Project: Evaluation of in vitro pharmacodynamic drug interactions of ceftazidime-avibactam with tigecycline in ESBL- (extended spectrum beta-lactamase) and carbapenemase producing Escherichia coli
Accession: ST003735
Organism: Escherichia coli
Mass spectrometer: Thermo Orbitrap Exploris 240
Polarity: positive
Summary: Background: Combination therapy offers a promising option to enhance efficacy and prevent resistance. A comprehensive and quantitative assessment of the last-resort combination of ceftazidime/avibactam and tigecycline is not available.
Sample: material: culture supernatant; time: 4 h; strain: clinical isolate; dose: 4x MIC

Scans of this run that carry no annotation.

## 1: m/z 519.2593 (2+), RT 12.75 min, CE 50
122.6485 326, 129.1023 407, 187.1085 497, 213.3241 311, 228.4280 1000, 497.2637 759, 881.9359 365

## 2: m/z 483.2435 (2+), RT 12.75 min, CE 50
118.4892 373, 127.0869 644, 155.0815 421, 182.0289 343, 189.0861 382, 206.7880 343, 228.4123 1000, 228.4391 444, 274.1803 343, 286.1410 643, 527.2512 354, 625.2651 331, 653.3353 602, 724.3711 916

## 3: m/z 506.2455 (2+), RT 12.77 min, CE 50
134.0716 351, 157.0979 219, 228.3978 613, 228.4308 1000, 273.9628 176, 340.2395 168, 526.3355 167

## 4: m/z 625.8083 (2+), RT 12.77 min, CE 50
145.8291 113, 194.5189 95, 228.3966 319, 228.4285 1000, 290.9470 100, 470.4690 113, 644.3322 118, 878.4494 123

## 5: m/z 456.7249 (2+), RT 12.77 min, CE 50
115.9281 279, 187.1078 283, 200.5499 241, 228.4251 1000, 230.3253 284, 340.5484 242, 676.5523 286

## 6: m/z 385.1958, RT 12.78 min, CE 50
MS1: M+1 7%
70.0651 1000, 72.0806 202, 84.0808 304, 110.0711 256

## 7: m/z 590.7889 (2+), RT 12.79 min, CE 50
127.0872 676, 129.1024 806, 129.8083 478, 173.9425 474, 224.8715 506, 228.4060 1000, 228.4348 876, 556.3266 472, 804.8082 461

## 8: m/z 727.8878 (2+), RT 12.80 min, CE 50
171.0768 219, 185.9783 135, 228.4177 1000, 245.6786 137, 476.6549 151, 507.9712 138, 669.0472 160, 727.8889 599, 1051.5553 135

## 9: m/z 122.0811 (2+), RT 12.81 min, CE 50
56.0494 892, 57.0335 434, 69.0333 49, 70.0651 126, 74.0602 83, 84.0808 74, 87.0438 60, 104.0706 1000, 122.0811 959, 228.4174 228

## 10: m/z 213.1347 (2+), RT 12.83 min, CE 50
60.0557 78, 70.0650 236, 72.0807 48, 83.0603 215, 86.0963 284, 93.0447 110, 110.0712 1000, 116.0706 46, 156.1125 40, 158.0919 67, 175.1189 235, 228.4286 75, 288.2023 156

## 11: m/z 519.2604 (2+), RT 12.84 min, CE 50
129.1026 313, 129.6186 158, 139.7169 162, 169.2897 187, 199.2275 159, 228.3570 171, 228.4162 1000, 228.4671 181, 467.7365 169, 485.7369 168, 497.2677 236, 682.6463 183

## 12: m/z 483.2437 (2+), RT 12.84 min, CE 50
115.0484 158, 127.0872 382, 145.6231 149, 178.3391 149, 228.3981 333, 228.4288 1000, 270.3861 189, 653.3414 229, 657.2799 157

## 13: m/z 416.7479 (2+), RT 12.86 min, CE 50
102.2245 112, 112.0874 158, 129.1027 203, 138.4996 109, 173.0252 129, 173.1288 629, 185.3183 119, 228.3968 361, 228.4289 1000, 235.0102 122, 238.4596 112, 241.1284 139, 256.3763 125, 486.2704 167

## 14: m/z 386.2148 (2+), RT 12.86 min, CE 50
84.0810 119, 86.0965 411, 112.0872 156, 115.0868 140, 127.0869 189, 140.0817 253, 173.1279 436, 175.1193 191, 228.4045 294, 228.4351 145, 255.1458 445, 312.1655 109, 369.1886 238, 386.2140 1000

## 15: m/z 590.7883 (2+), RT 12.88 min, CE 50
127.0868 1000, 157.2859 376, 192.5341 411, 228.4050 792, 228.4306 789, 259.6474 402, 381.6985 397

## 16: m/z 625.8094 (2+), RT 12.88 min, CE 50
137.4864 106, 155.0821 155, 171.0761 121, 228.4124 1000, 352.9139 121, 598.6567 124, 857.6110 109

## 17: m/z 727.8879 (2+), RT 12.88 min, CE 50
153.4425 96, 160.7938 96, 171.0769 123, 228.3976 438, 228.4297 1000, 246.8431 71, 315.8283 77, 318.0556 80, 359.9667 91, 660.8510 82, 699.1744 78, 727.8878 192, 1455.7804 97

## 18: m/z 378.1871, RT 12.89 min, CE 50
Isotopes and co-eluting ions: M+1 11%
70.0650 1000, 72.0443 103, 217.1183 394, 246.0168 51

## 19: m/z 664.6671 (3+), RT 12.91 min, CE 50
228.4008 828, 228.4330 1000, 261.1249 168, 262.7688 153, 291.0822 158, 627.2213 156, 649.6796 274, 650.0056 409, 650.3416 155, 672.2121 160, 821.4200 224, 1008.7833 168

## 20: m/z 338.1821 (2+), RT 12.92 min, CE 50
98.0602 129, 112.0869 571, 116.0704 165, 130.0974 117, 136.0758 350, 140.0822 156, 157.1087 108, 158.0923 132, 175.1189 1000, 228.4042 142, 278.1509 112, 279.1343 219, 321.1551 511, 338.1825 994

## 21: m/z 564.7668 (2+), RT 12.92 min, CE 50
127.0876 429, 187.1086 429, 197.7336 276, 228.4177 1000

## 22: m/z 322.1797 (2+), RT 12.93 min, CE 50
70.0652 1000, 79.9503 230, 82.0650 609, 84.0808 480, 86.0968 223, 126.6063 265, 128.0711 456, 150.1030 384, 228.3826 306, 228.4532 231, 453.2565 255

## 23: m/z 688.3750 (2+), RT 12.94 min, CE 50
188.5880 163, 216.6083 147, 228.4095 1000, 411.8225 155, 603.3224 274, 1232.6885 186

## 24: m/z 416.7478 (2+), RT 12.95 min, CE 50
88.5520 332, 173.1289 731, 228.4064 1000

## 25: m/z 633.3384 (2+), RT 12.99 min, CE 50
134.5125 139, 195.2410 144, 228.4035 1000, 228.4366 596, 247.5900 144, 531.8550 140

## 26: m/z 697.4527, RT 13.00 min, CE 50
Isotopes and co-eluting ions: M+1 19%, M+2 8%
73.4799 255, 98.7636 207, 102.5813 219, 118.4307 243, 165.7440 219, 175.1188 643, 176.1218 406, 228.4024 1000, 228.4350 588

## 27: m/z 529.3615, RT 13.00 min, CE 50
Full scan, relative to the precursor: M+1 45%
70.0648 892, 175.1191 1000, 189.0450 715, 199.1224 639

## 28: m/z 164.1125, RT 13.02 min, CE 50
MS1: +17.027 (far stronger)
74.0783 1000, 117.1038 600, 146.1128 181, 151.8375 143, 164.1126 510

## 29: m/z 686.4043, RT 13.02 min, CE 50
74.6153 45, 88.8325 43, 175.1187 57, 228.3927 120, 228.4245 1000, 260.4139 48, 338.1831 67

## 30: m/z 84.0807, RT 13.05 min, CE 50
56.0495 239, 84.0807 1000

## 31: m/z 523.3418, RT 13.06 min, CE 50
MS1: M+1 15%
70.0650 493, 173.8219 273, 175.1193 1000, 502.7563 314

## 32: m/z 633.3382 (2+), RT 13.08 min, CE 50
219.4168 406, 228.4077 1000, 228.4336 848, 309.3859 405, 337.2747 376, 405.2230 964, 418.1921 394, 633.3365 544, 654.8849 466

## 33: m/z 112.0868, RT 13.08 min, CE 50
70.0651 1000, 95.0607 591, 112.0867 936

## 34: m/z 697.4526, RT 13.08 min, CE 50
84.0810 567, 86.0599 990, 127.0866 1000, 278.2076 564, 399.7652 558

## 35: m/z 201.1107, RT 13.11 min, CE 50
68.0159 131, 70.0650 1000, 157.1675 126, 175.1184 141

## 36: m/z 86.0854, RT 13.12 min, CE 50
41.0385 261, 69.0698 1000

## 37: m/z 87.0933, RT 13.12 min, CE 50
41.0385 120, 42.0418 223, 70.0731 1000

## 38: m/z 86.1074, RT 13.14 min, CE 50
41.0384 253, 69.0698 1000

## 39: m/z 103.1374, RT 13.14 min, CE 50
69.0698 88, 86.0964 1000

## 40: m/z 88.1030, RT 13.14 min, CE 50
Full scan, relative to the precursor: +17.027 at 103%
71.0763 44, 88.1029 1000

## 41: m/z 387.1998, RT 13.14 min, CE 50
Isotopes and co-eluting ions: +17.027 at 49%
70.0655 437, 72.0097 554, 82.4090 369, 102.5020 427, 108.9956 399, 228.4020 478, 228.4271 1000, 360.5743 413

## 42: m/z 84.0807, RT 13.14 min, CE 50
56.0494 260, 84.0807 1000

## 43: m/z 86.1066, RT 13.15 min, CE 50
41.0385 278, 69.0698 1000

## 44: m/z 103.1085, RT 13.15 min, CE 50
69.0698 73, 86.0963 1000

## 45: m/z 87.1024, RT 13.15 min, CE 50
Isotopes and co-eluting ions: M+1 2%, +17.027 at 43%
41.0385 5, 42.0419 9, 70.0731 48, 87.0996 1000

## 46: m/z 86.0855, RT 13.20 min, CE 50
41.0385 253, 69.0698 1000

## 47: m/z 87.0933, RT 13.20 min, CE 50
41.0385 134, 42.0419 173, 70.0731 1000

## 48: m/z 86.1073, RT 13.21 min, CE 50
41.0385 302, 69.0698 1000

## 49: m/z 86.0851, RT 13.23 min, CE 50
41.0384 283, 69.0698 1000

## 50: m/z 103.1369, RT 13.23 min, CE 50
69.0698 79, 86.0963 1000

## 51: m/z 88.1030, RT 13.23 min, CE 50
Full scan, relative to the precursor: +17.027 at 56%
42.0336 24, 71.0761 31, 88.1028 1000

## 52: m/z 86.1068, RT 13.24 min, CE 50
41.0385 271, 69.0698 1000

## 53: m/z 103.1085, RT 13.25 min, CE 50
69.0698 77, 86.0964 1000

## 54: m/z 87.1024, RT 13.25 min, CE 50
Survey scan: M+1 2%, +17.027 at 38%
41.0384 6, 42.0418 8, 70.0731 46, 87.0996 1000

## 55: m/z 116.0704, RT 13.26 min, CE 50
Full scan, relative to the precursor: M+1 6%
70.0651 1000, 116.0705 214

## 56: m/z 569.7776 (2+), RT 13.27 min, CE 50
127.0864 207, 171.0782 181, 177.0738 204, 228.4037 1000, 228.4350 569, 272.2529 229

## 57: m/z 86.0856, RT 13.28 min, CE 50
41.0384 249, 69.0698 1000

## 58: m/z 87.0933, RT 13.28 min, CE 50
42.0418 191, 70.0731 1000

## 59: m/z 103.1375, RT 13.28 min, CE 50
69.0698 71, 86.0963 1000

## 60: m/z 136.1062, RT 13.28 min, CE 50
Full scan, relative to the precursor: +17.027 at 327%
89.0975 1000, 136.1062 219

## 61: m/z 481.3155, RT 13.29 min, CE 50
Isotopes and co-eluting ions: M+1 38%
58.0651 484, 207.1557 330, 225.1268 1000, 468.2032 339

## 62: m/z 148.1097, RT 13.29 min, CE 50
84.0807 313, 85.0840 1000, 131.0899 199

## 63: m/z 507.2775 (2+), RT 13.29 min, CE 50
115.0860 318, 143.1177 503, 180.7886 305, 228.4052 627, 422.2250 365, 507.2802 1000, 826.4119 419, 950.4649 327

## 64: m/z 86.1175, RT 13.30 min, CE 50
41.0385 252, 69.0698 1000, 86.1186 120

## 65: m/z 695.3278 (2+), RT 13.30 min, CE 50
148.3779 177, 155.9122 168, 167.1219 169, 168.3633 198, 181.4220 216, 228.4174 1000, 316.3141 187, 585.7665 192, 695.3315 630, 988.5968 200

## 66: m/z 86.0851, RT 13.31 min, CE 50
41.0385 268, 69.0698 1000

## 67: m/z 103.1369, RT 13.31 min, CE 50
69.0698 72, 86.0963 1000

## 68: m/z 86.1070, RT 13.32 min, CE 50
41.0384 256, 69.0698 1000

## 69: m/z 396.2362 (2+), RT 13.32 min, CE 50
84.0443 170, 84.0808 1000, 119.2359 68, 120.0810 120, 129.1018 108, 145.6655 92, 191.8633 77, 228.4178 652, 447.2598 90, 738.0915 79

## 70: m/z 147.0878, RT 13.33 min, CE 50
84.0806 1000, 130.0861 176

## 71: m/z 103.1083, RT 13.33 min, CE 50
69.0697 75, 86.0963 1000

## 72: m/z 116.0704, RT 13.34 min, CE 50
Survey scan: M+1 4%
70.0650 1000, 116.0705 217

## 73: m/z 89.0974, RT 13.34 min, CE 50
44.0405 14, 59.0594 182, 72.0707 19, 89.0974 1000

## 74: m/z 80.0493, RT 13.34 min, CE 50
44.2879 63, 44.3294 53, 46.5770 51, 47.9540 50, 49.0047 50, 77.2588 52, 80.0494 1000

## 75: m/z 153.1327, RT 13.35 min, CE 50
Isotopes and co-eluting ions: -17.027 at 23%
89.0975 1000, 136.1063 156

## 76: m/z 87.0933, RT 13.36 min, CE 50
41.0384 122, 42.0418 178, 70.0731 1000

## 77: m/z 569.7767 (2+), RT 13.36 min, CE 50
127.0865 413, 156.3270 373, 228.3678 413, 228.4272 1000, 228.4476 505, 481.5996 331, 606.3065 334, 1111.8290 361

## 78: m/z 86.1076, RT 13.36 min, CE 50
41.0385 288, 69.0698 1000

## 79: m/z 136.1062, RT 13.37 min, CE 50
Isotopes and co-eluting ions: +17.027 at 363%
89.0974 1000, 136.1063 213

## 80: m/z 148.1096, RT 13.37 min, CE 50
84.0807 313, 85.0839 1000, 131.0896 211

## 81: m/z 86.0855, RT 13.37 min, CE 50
41.0384 270, 69.0697 1000

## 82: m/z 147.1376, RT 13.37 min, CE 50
84.0807 1000, 130.0862 188

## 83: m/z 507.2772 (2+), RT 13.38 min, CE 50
112.0866 175, 115.0867 288, 143.0816 264, 143.1178 713, 160.6961 112, 171.0769 138, 228.4106 259, 388.2285 122, 413.7105 811, 422.2280 121, 507.2798 1000, 713.3744 288, 826.4116 511, 906.5112 138

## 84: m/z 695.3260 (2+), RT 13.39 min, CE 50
165.5083 205, 175.1197 238, 228.4037 525, 228.4334 296, 440.1877 195, 443.2106 188, 695.3309 1000, 950.4756 274

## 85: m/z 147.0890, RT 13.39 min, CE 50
84.0807 1000, 130.0862 188

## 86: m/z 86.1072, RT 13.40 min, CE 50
41.0385 278, 69.0698 1000

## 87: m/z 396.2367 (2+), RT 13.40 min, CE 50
84.0806 1000, 120.0809 143, 128.6434 78, 129.1028 99, 147.1128 104, 228.3999 270, 228.4320 410, 447.2599 95, 565.7549 91, 580.3953 79

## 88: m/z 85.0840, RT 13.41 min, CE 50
41.0384 79, 56.0494 85, 57.0527 109, 69.0699 219, 85.0839 1000

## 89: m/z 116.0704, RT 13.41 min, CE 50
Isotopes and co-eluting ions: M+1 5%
70.0650 1000, 116.0706 192

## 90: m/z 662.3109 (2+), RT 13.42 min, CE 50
143.0815 257, 148.9677 165, 155.0819 192, 187.1086 191, 196.5252 194, 204.7443 188, 228.4269 1000, 241.9451 188, 256.8917 179, 407.1153 184, 505.2497 185, 1159.0691 212, 1226.6572 215

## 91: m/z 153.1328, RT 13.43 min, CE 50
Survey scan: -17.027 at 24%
89.0975 1000, 136.1062 132
